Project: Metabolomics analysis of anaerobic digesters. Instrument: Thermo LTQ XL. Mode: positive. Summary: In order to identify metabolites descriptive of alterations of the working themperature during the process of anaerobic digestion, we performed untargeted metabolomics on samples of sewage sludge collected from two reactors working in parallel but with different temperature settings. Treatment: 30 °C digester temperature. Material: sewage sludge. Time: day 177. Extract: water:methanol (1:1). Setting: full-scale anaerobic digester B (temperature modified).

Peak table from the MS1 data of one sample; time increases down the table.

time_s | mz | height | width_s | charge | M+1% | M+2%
634 | 375.251 | 1.9e4 | 10 | - | - | -
634 | 84.509 | 1.4e4 | 4 | - | - | -
635 | 369.014 | 8.6e4 | 17 | - | - | -
635 | 104.988 | 7.9e4 | 8 | - | - | -
635 | 543.150 | 4.2e4 | 10 | - | - | -
635 | 239.093 | 3.6e4 | 5 | - | - | -
635 | 105.006 | 3.1e4 | 10 | - | - | -
635 | 239.117 | 3.0e4 | 7 | - | - | -
635 | 406.073 | 2.2e4 | 9 | - | - | -
635 | 122.964 | 1.8e4 | 6 | - | - | -
635 | 204.141 | 1.5e4 | 21 | - | - | -
635 | 239.102 | 8.4e4 | 8 | - | - | -
635 | 240.104 | 4.4e4 | 7 | - | - | -
635 | 367.069 | 2.6e4 | 16 | - | - | -
635 | 106.996 | 2.3e4 | 4 | - | - | -
635 | 625.153 | 1.7e4 | 10 | - | - | -
635 | 490.963 | 1.3e4 | 7 | - | - | -
636 | 381.047 | 3.5e4 | 10 | - | - | -
637 | 521.167 | 5.2e4 | 11 | - | - | -
637 | 612.085 | 2.1e4 | 9 | - | - | -
638 | 529.078 | 1.5e5 | 11 | 1 | 14 | -
638 | 499.186 | 6.5e4 | 10 | - | - | -
638 | 134.018 | 1.5e4 | 5 | - | - | -
639 | 186.989 | 8.6e4 | 15 | - | - | -
639 | 268.989 | 5.2e4 | 23 | - | - | -
640 | 105.007 | 7.5e4 | 7 | - | - | -
640 | 105.023 | 7.4e4 | 10 | - | - | -
640 | 104.976 | 6.8e4 | 6 | - | - | -
640 | 186.984 | 3.8e4 | 5 | - | - | -
640 | 186.958 | 2.8e4 | 14 | - | - | -
640 | 495.088 | 1.6e4 | 5 | - | - | -
641 | 447.076 | 2.8e5 | 11 | 1 | 14 | -
641 | 268.097 | 3.7e4 | 5 | - | - | -
641 | 693.087 | 3.4e4 | 14 | - | - | -
641 | 186.977 | 2.9e4 | 6 | - | - | -
641 | 568.178 | 2.9e4 | 16 | - | - | -
641 | 105.117 | 2.1e4 | 24 | - | - | -
641 | 283.064 | 2.1e4 | 10 | - | - | -
641 | 186.973 | 2.0e4 | 12 | - | - | -
641 | 507.328 | 1.5e4 | 4 | - | - | -
642 | 104.996 | 8.8e4 | 8 | - | - | -
642 | 611.082 | 6.7e4 | 14 | - | - | -
642 | 590.158 | 2.6e4 | 10 | - | - | -
642 | 104.977 | 5.3e4 | 5 | - | - | -
642 | 451.017 | 3.6e4 | 12 | - | - | -
642 | 104.983 | 3.4e4 | 15 | - | - | -
642 | 186.921 | 3.3e4 | 10 | - | - | -
642 | 104.979 | 2.7e4 | 16 | - | - | -
642 | 269.013 | 2.3e4 | 5 | - | - | -
642 | 186.970 | 1.9e4 | 10 | - | - | -
642 | 283.049 | 1.9e4 | 7 | - | - | -
643 | 104.961 | 8.5e4 | 10 | - | - | -
643 | 106.996 | 5.4e4 | 30 | - | - | -
643 | 268.974 | 2.3e4 | 3 | - | - | -
643 | 530.981 | 2.3e4 | 7 | - | - | -
643 | 66.148 | 2.1e4 | 29 | - | - | -
644 | 331.077 | 2.7e4 | 5 | - | - | -
644 | 61.310 | 2.6e4 | 43 | - | - | -
644 | 508.990 | 2.5e4 | 46 | - | - | -
644 | 517.012 | 1.9e4 | 12 | - | - | -
645 | 434.008 | 1.3e5 | 20 | 1 | 19 | -
645 | 679.015 | 7.6e4 | 21 | - | - | -
645 | 162.951 | 6.0e4 | 4 | - | - | -
645 | 326.066 | 4.1e4 | 6 | - | - | -
645 | 81.988 | 2.1e4 | 13 | - | - | -
646 | 246.951 | 3.4e4 | 15 | - | - | -
647 | 187.003 | 5.8e4 | 23 | - | - | -
647 | 65.012 | 2.9e4 | 16 | - | - | -
647 | 268.979 | 2.5e4 | 4 | - | - | -
647 | 121.974 | 1.9e4 | 23 | - | - | -
647 | 156.042 | 1.5e4 | 5 | - | - | -
648 | 186.999 | 2.4e5 | 11 | - | - | -
648 | 186.991 | 2.3e5 | 17 | - | - | -
648 | 268.992 | 1.5e5 | 16 | - | - | -
648 | 269.004 | 1.2e5 | 18 | - | - | -
648 | 761.018 | 4.0e4 | 21 | - | - | -
648 | 269.012 | 3.4e4 | 23 | - | - | -
648 | 350.992 | 3.2e4 | 7 | - | - | -
648 | 308.088 | 3.1e4 | 7 | - | - | -
648 | 254.982 | 2.9e4 | 10 | - | - | -
648 | 310.099 | 1.9e4 | 10 | - | - | -
648 | 194.581 | 1.7e4 | 51 | - | - | -
649 | 82.026 | 8.6e4 | 21 | - | - | -
649 | 186.987 | 6.6e4 | 20 | - | - | -
649 | 146.018 | 3.4e5 | 31 | - | - | -
649 | 597.010 | 1.8e5 | 22 | 1 | 20 | -
649 | 104.989 | 1.6e5 | 15 | - | - | -
649 | 271.002 | 6.7e4 | 23 | - | - | -
649 | 104.985 | 4.8e4 | 30 | - | - | -
649 | 186.982 | 3.0e4 | 12 | - | - | -
649 | 391.103 | 2.5e4 | 24 | - | - | -
649 | 105.039 | 2.1e4 | 22 | - | - | -
649 | 269.126 | 2.0e4 | 30 | - | - | -
649 | 609.177 | 1.9e4 | 7 | - | - | -
649 | 203.972 | 1.8e4 | 13 | - | - | -
650 | 187.004 | 6.9e4 | 6 | - | - | -
650 | 186.985 | 4.2e4 | 9 | - | - | -
650 | 186.921 | 3.5e4 | 23 | - | - | -
650 | 268.977 | 3.4e4 | 27 | - | - | -
650 | 268.983 | 3.3e4 | 33 | - | - | -
650 | 187.008 | 3.3e4 | 10 | - | - | -
650 | 311.095 | 2.3e4 | 12 | - | - | -
650 | 261.092 | 2.3e4 | 5 | - | - | -
650 | 62.981 | 1.9e4 | 17 | - | - | -
650 | 269.019 | 1.8e4 | 13 | - | - | -
650 | 106.971 | 1.7e4 | 14 | - | - | -
651 | 105.003 | 3.3e4 | 12 | - | - | -
651 | 104.981 | 2.8e4 | 29 | - | - | -
651 | 105.030 | 1.7e4 | 9 | - | - | -
652 | 104.961 | 8.3e4 | 10 | - | - | -
652 | 269.006 | 8.2e4 | 20 | - | - | -
652 | 105.007 | 4.2e4 | 9 | - | - | -
652 | 326.957 | 3.2e4 | 21 | - | - | -
652 | 74.096 | 2.6e4 | 10 | - | - | -
652 | 328.954 | 2.4e4 | 7 | - | - | -
652 | 93.808 | 1.5e4 | 43 | - | - | -
652 | 104.743 | 1.3e4 | 17 | - | - | -
653 | 186.992 | 1.5e5 | 10 | - | - | -
653 | 292.959 | 4.3e4 | 36 | - | - | -
653 | 268.979 | 3.3e4 | 15 | - | - | -
653 | 165.016 | 2.5e4 | 6 | - | - | -
653 | 572.967 | 1.3e4 | 6 | - | - | -
654 | 188.999 | 7.7e4 | 36 | - | - | -
654 | 106.045 | 2.0e4 | 17 | - | - | -
655 | 187.000 | 1.0e5 | 28 | - | - | -
655 | 268.974 | 2.6e4 | 11 | - | - | -
656 | 435.009 | 2.3e4 | 5 | - | - | -
656 | 164.029 | 1.9e4 | 16 | - | - | -
656 | 173.787 | 1.6e4 | 46 | - | - | -
656 | 451.018 | 1.4e4 | 4 | - | - | -
656 | 82.026 | 7.8e4 | 25 | - | - | -
656 | 374.963 | 2.6e4 | 21 | - | - | -
656 | 392.095 | 1.9e4 | 23 | - | - | -
657 | 269.015 | 1.8e4 | 6 | - | - | -
658 | 142.938 | 2.2e5 | 10 | - | - | -
658 | 164.920 | 1.8e5 | 11 | - | - | -
658 | 328.927 | 7.9e4 | 11 | - | - | -
658 | 331.077 | 2.5e4 | 9 | - | - | -
659 | 246.923 | 1.1e5 | 11 | - | - | -
659 | 331.081 | 5.2e4 | 23 | - | - | -
659 | 410.930 | 4.3e4 | 12 | - | - | -
659 | 369.014 | 2.8e4 | 20 | - | - | -
659 | 187.008 | 2.6e4 | 16 | - | - | -
660 | 104.997 | 5.7e4 | 18 | - | - | -
660 | 492.932 | 2.7e4 | 16 | - | - | -
661 | 258.131 | 1.3e5 | 10 | 1 | 18 | -
661 | 448.978 | 4.4e4 | 31 | - | - | -
661 | 310.099 | 2.2e4 | 9 | - | - | -
661 | 164.948 | 1.7e4 | 16 | - | - | -
662 | 128.953 | 4.6e4 | 53 | - | - | -
662 | 81.988 | 4.3e4 | 3 | - | - | -
662 | 325.073 | 3.4e4 | 7 | - | - | -
662 | 62.981 | 3.1e4 | 15 | - | - | -
662 | 165.016 | 1.9e4 | 8 | - | - | -
662 | 328.954 | 1.3e4 | 8 | - | - | -
663 | 594.203 | 3.7e4 | 20 | - | - | -
663 | 451.150 | 3.4e4 | 21 | - | - | -
663 | 186.958 | 2.0e4 | 17 | - | - | -
663 | 269.100 | 1.5e4 | 3 | - | - | -
664 | 246.951 | 3.7e4 | 30 | - | - | -
664 | 413.084 | 2.2e4 | 20 | - | - | -
665 | 308.087 | 2.9e4 | 33 | - | - | -
665 | 414.077 | 2.2e4 | 29 | - | - | -
665 | 198.185 | 1.8e4 | 10 | - | - | -
665 | 107.966 | 1.4e4 | 9 | - | - | -
666 | 105.023 | 5.7e4 | 3 | - | - | -
666 | 576.086 | 4.5e4 | 38 | - | - | -
667 | 494.083 | 1.2e5 | 43 | - | - | -
667 | 186.991 | 9.0e4 | 5 | - | - | -
667 | 326.957 | 3.7e4 | 15 | - | - | -
667 | 353.006 | 3.3e4 | 9 | - | - | -
667 | 308.105 | 2.8e4 | 15 | - | - | -
667 | 490.963 | 2.5e4 | 24 | - | - | -
667 | 308.083 | 1.6e4 | 5 | - | - | -
668 | 390.099 | 2.8e5 | 51 | 1 | 9 | -
668 | 244.954 | 1.1e5 | 50 | - | - | -
668 | 366.975 | 1.0e5 | 66 | - | - | -
668 | 226.988 | 6.8e4 | 31 | - | - | -
668 | 426.988 | 3.7e4 | 28 | - | - | -
668 | 443.628 | 2.4e4 | 22 | - | - | -
668 | 121.974 | 1.3e4 | 7 | - | - | -
669 | 80.948 | 1.5e5 | 27 | - | - | -
669 | 188.001 | 1.3e4 | 4 | - | - | -
669 | 615.183 | 3.0e4 | 26 | - | - | -
669 | 187.032 | 1.7e4 | 29 | - | - | -
669 | 114.091 | 1.3e4 | 13 | - | - | -
670 | 262.981 | 1.0e5 | 81 | - | - | -
670 | 597.173 | 2.7e4 | 23 | - | - | -
670 | 268.974 | 2.1e4 | 7 | - | - | -
670 | 590.993 | 1.6e4 | 12 | - | - | -
671 | 187.005 | 3.6e4 | 43 | - | - | -
671 | 82.945 | 3.5e4 | 10 | - | - | -
671 | 212.086 | 1.7e4 | 13 | - | - | -
671 | 254.983 | 1.1e4 | 4 | - | - | -
672 | 412.081 | 3.0e5 | 32 | - | - | -
672 | 452.635 | 5.2e4 | 24 | 2 | 53 | -
672 | 62.060 | 2.4e4 | 17 | - | - | -
672 | 120.102 | 2.1e4 | 7 | - | - | -
673 | 186.976 | 2.8e4 | 16 | - | - | -
674 | 104.107 | 3.8e5 | 3 | - | - | -
674 | 332.074 | 4.2e4 | 63 | - | - | -
674 | 451.649 | 2.7e4 | 10 | - | - | -
675 | 104.990 | 2.2e5 | 12 | - | - | -
675 | 463.626 | 5.3e4 | 8 | 2 | 33 | -
675 | 308.103 | 5.0e4 | 24 | - | - | -
675 | 308.088 | 4.0e4 | 20 | - | - | -
675 | 140.001 | 3.1e4 | 24 | - | - | -
675 | 311.095 | 1.7e4 | 13 | - | - | -
676 | 104.976 | 4.8e4 | 9 | - | - | -
676 | 448.978 | 4.0e4 | 10 | - | - | -
676 | 453.082 | 2.8e4 | 13 | - | - | -
676 | 413.085 | 2.7e4 | 24 | - | - | -
676 | 285.975 | 2.6e4 | 17 | - | - | -
676 | 371.079 | 2.2e4 | 24 | - | - | -
676 | 458.637 | 1.9e4 | 15 | - | - | -
676 | 535.085 | 1.8e4 | 14 | - | - | -
676 | 344.984 | 8.8e4 | 66 | - | - | -
676 | 450.649 | 6.8e4 | 30 | - | - | -
676 | 105.007 | 4.3e4 | 5 | - | - | -
676 | 483.623 | 3.5e4 | 14 | 2 | 58 | -
676 | 204.967 | 3.1e4 | 19 | - | - | -
676 | 658.091 | 2.5e4 | 10 | - | - | -
676 | 453.085 | 2.0e4 | 6 | - | - | -
676 | 524.623 | 1.6e4 | 12 | - | - | -
676 | 277.062 | 1.6e4 | 8 | - | - | -
677 | 331.081 | 5.0e4 | 22 | - | - | -
677 | 268.099 | 3.6e4 | 10 | - | - | -
678 | 391.103 | 3.2e4 | 21 | - | - | -
678 | 104.104 | 2.2e4 | 10 | - | - | -
678 | 164.948 | 1.9e4 | 13 | - | - | -
678 | 66.148 | 1.9e4 | 63 | - | - | -
678 | 471.613 | 1.6e4 | 6 | - | - | -
679 | 186.992 | 7.0e4 | 14 | - | - | -
679 | 325.069 | 2.9e4 | 13 | - | - | -
679 | 107.966 | 1.7e4 | 10 | - | - | -
680 | 105.007 | 3.6e4 | 9 | - | - | -
680 | 161.092 | 2.6e4 | 10 | - | - | -
680 | 269.101 | 1.3e4 | 9 | - | - | -
681 | 287.116 | 1.3e5 | 21 | - | - | -
681 | 594.204 | 3.3e4 | 11 | - | - | -
681 | 106.971 | 2.3e4 | 15 | - | - | -
681 | 299.043 | 1.6e4 | 31 | - | - | -
681 | 453.633 | 1.4e4 | 4 | - | - | -
681 | 105.006 | 1.1e4 | 14 | - | - | -
682 | 82.026 | 4.9e4 | 36 | - | - | -
682 | 451.647 | 1.8e4 | 4 | - | - | -
682 | 106.086 | 1.5e4 | 8 | - | - | -
682 | 170.128 | 1.0e4 | 5 | - | - | -
683 | 479.276 | 1.4e4 | 4 | - | - | -
684 | 451.151 | 3.2e4 | 18 | - | - | -
684 | 539.255 | 2.7e4 | 10 | - | - | -
684 | 77.071 | 1.6e4 | 20 | - | - | -
684 | 435.250 | 1.1e4 | 6 | - | - | -
684 | 165.010 | 9.1e3 | 8 | - | - | -
685 | 408.960 | 1.6e4 | 7 | - | - | -
686 | 308.089 | 3.5e4 | 7 | - | - | -
687 | 199.039 | 1.2e4 | 11 | - | - | -
687 | 464.623 | 1.1e4 | 8 | - | - | -
688 | 268.097 | 3.9e4 | 16 | - | - | -
689 | 284.972 | 3.3e5 | 62 | - | - | -
689 | 186.921 | 9.8e3 | 4 | - | - | -
690 | 82.945 | 2.5e4 | 21 | - | - | -
690 | 187.002 | 1.6e4 | 5 | - | - | -
690 | 277.061 | 1.5e4 | 41 | - | - | -
690 | 164.947 | 1.5e4 | 8 | - | - | -
690 | 261.144 | 1.3e4 | 5 | - | - | -
690 | 247.129 | 1.3e4 | 12 | - | - | -
690 | 201.026 | 9.5e3 | 12 | - | - | -
690 | 194.117 | 7.9e3 | 7 | - | - | -
690 | 60.044 | 3.7e5 | 11 | - | - | -
690 | 204.967 | 3.3e4 | 18 | - | - | -
690 | 286.970 | 2.5e4 | 52 | - | - | -
690 | 559.345 | 1.8e4 | 11 | - | - | -
690 | 611.336 | 1.5e4 | 7 | - | - | -
690 | 367.978 | 1.4e4 | 10 | - | - | -
690 | 342.931 | 1.2e4 | 7 | - | - | -
691 | 530.980 | 1.6e4 | 5 | - | - | -
691 | 98.919 | 1.4e4 | 24 | - | - | -
691 | 369.013 | 1.1e4 | 7 | - | - | -
691 | 262.925 | 1.0e4 | 12 | - | - | -
692 | 375.250 | 2.5e4 | 12 | - | - | -
693 | 428.054 | 3.1e4 | 20 | - | - | -
693 | 286.122 | 2.3e4 | 6 | - | - | -
693 | 266.156 | 1.2e4 | 10 | - | - | -
694 | 96.921 | 3.0e4 | 14 | - | - | -
694 | 104.998 | 1.7e4 | 12 | - | - | -
694 | 114.091 | 1.3e4 | 19 | - | - | -
695 | 308.089 | 3.8e4 | 4 | - | - | -
695 | 286.107 | 3.1e4 | 18 | - | - | -
695 | 260.928 | 2.8e4 | 35 | - | - | -
695 | 120.964 | 2.4e4 | 21 | - | - | -
696 | 180.987 | 6.3e4 | 10 | - | - | -
696 | 326.066 | 5.8e4 | 11 | - | - | -
696 | 148.060 | 3.9e4 | 8 | - | - | -
696 | 288.118 | 1.9e4 | 8 | - | - | -
696 | 156.042 | 1.7e4 | 27 | - | - | -
696 | 570.836 | 1.3e4 | 6 | - | - | -
696 | 192.024 | 1.0e4 | 5 | - | - | -
697 | 186.987 | 1.2e4 | 11 | - | - | -
697 | 146.094 | 1.1e4 | 14 | - | - | -
697 | 382.949 | 1.8e4 | 14 | - | - | -
697 | 510.057 | 1.5e4 | 7 | - | - | -
697 | 389.213 | 1.4e4 | 31 | - | - | -
697 | 279.159 | 1.3e4 | 16 | - | - | -
697 | 73.707 | 8.3e3 | 8 | - | - | -
698 | 242.961 | 1.7e4 | 28 | - | - | -
698 | 373.281 | 8.6e3 | 6 | - | - | -
699 | 122.964 | 7.2e4 | 48 | - | - | -
699 | 216.063 | 1.9e4 | 7 | - | - | -
699 | 220.941 | 1.5e4 | 51 | - | - | -
699 | 78.955 | 1.1e4 | 23 | - | - | -
700 | 203.972 | 2.3e4 | 37 | - | - | -
700 | 144.927 | 1.5e4 | 6 | - | - | -
701 | 346.051 | 8.3e4 | 56 | - | - | -
701 | 300.946 | 4.4e4 | 48 | - | - | -
701 | 286.105 | 2.6e4 | 27 | - | - | -
701 | 118.086 | 1.6e4 | 7 | - | - | -
701 | 106.996 | 1.4e4 | 6 | - | - | -
702 | 325.073 | 8.7e4 | 20 | - | - | -
702 | 81.987 | 5.0e4 | 15 | - | - | -
702 | 165.113 | 4.4e4 | 14 | - | - | -
702 | 186.992 | 3.3e4 | 7 | - | - | -
702 | 268.097 | 3.1e4 | 11 | - | - | -
702 | 311.095 | 1.9e4 | 15 | - | - | -
702 | 226.988 | 1.3e4 | 7 | - | - | -
702 | 176.103 | 1.0e4 | 8 | - | - | -
703 | 64.015 | 4.8e4 | 6 | - | - | -
703 | 121.974 | 1.2e4 | 30 | - | - | -
703 | 576.086 | 8.9e3 | 5 | - | - | -
704 | 375.250 | 1.8e4 | 32 | - | - | -
704 | 64.008 | 8.1e3 | 8 | - | - | -
705 | 452.635 | 1.2e4 | 9 | - | - | -
706 | 128.953 | 2.0e4 | 13 | - | - | -
706 | 330.060 | 1.8e4 | 8 | - | - | -
707 | 158.996 | 2.9e4 | 18 | - | - | -
707 | 194.589 | 1.3e4 | 47 | - | - | -
707 | 122.945 | 1.2e4 | 13 | - | - | -
707 | 76.503 | 9.5e3 | 24 | - | - | -
708 | 164.106 | 2.1e4 | 14 | - | - | -
708 | 255.017 | 1.8e4 | 8 | - | - | -
708 | 510.056 | 1.0e4 | 11 | - | - | -
709 | 195.079 | 2.9e5 | 13 | - | - | -
709 | 217.061 | 1.2e5 | 13 | - | - | -
709 | 406.072 | 4.5e4 | 54 | - | - | -
709 | 104.987 | 1.5e4 | 15 | - | - | -
710 | 345.170 | 1.5e4 | 11 | - | - | -
710 | 178.924 | 1.2e4 | 14 | - | - | -
711 | 218.943 | 7.8e4 | 53 | - | - | -
711 | 326.067 | 7.0e4 | 33 | - | - | -
711 | 286.106 | 3.5e4 | 25 | - | - | -
711 | 212.106 | 3.0e4 | 19 | - | - | -
711 | 331.081 | 2.6e4 | 11 | - | - | -
711 | 286.098 | 1.7e4 | 23 | - | - | -
712 | 233.035 | 4.4e4 | 14 | - | - | -
712 | 341.024 | 9.6e3 | 12 | - | - | -
712 | 76.075 | 3.4e4 | 18 | - | - | -
712 | 288.118 | 2.5e4 | 8 | - | - | -
712 | 197.075 | 1.4e4 | 6 | - | - | -
713 | 239.043 | 4.1e4 | 10 | - | - | -
713 | 62.981 | 1.2e4 | 8 | - | - | -
713 | 402.047 | 9.6e3 | 4 | - | - | -
714 | 360.958 | 2.7e4 | 36 | - | - | -
714 | 310.099 | 2.6e4 | 54 | - | - | -
714 | 196.083 | 2.0e4 | 13 | - | - | -
715 | 96.921 | 4.7e4 | 24 | - | - | -
715 | 144.927 | 1.7e4 | 24 | - | - | -
715 | 247.128 | 1.2e4 | 6 | - | - | -
715 | 391.285 | 9.3e3 | 5 | - | - | -
717 | 81.987 | 5.9e4 | 34 | - | - | -
717 | 104.994 | 3.2e4 | 4 | - | - | -
717 | 594.204 | 3.2e4 | 19 | - | - | -
717 | 464.306 | 1.1e4 | 8 | - | - | -
719 | 609.175 | 6.0e4 | 48 | 1 | 29 | -
719 | 64.008 | 1.2e4 | 22 | - | - | -
719 | 104.070 | 8.8e3 | 6 | - | - | -
719 | 268.103 | 2.8e4 | 11 | - | - | -
719 | 112.895 | 2.1e4 | 11 | - | - | -
719 | 180.894 | 9.4e3 | 7 | - | - | -
720 | 286.120 | 5.0e4 | 10 | - | - | -
720 | 286.107 | 4.4e4 | 9 | - | - | -
720 | 366.054 | 3.5e4 | 23 | - | - | -
720 | 324.076 | 1.9e4 | 25 | - | - | -
720 | 186.998 | 1.6e4 | 7 | - | - | -
720 | 77.071 | 1.3e4 | 22 | - | - | -
720 | 104.977 | 1.1e4 | 13 | - | - | -
720 | 420.279 | 7.8e3 | 7 | - | - | -
721 | 101.071 | 2.2e4 | 31 | - | - | -
721 | 414.321 | 1.1e4 | 5 | - | - | -
721 | 114.091 | 9.1e3 | 8 | - | - | -
722 | 348.049 | 1.2e4 | 6 | - | - | -
723 | 288.116 | 2.6e4 | 30 | - | - | -
723 | 308.079 | 1.2e4 | 11 | - | - | -
724 | 64.018 | 1.9e4 | 11 | - | - | -
724 | 98.919 | 9.5e3 | 7 | - | - | -
725 | 325.073 | 1.1e5 | 35 | - | - | -
725 | 326.067 | 6.9e4 | 15 | - | - | -
726 | 136.940 | 3.1e5 | 97 | - | - | -
726 | 96.921 | 3.9e4 | 36 | - | - | -
726 | 98.918 | 1.5e4 | 50 | - | - | -
726 | 611.172 | 1.5e4 | 25 | - | - | -
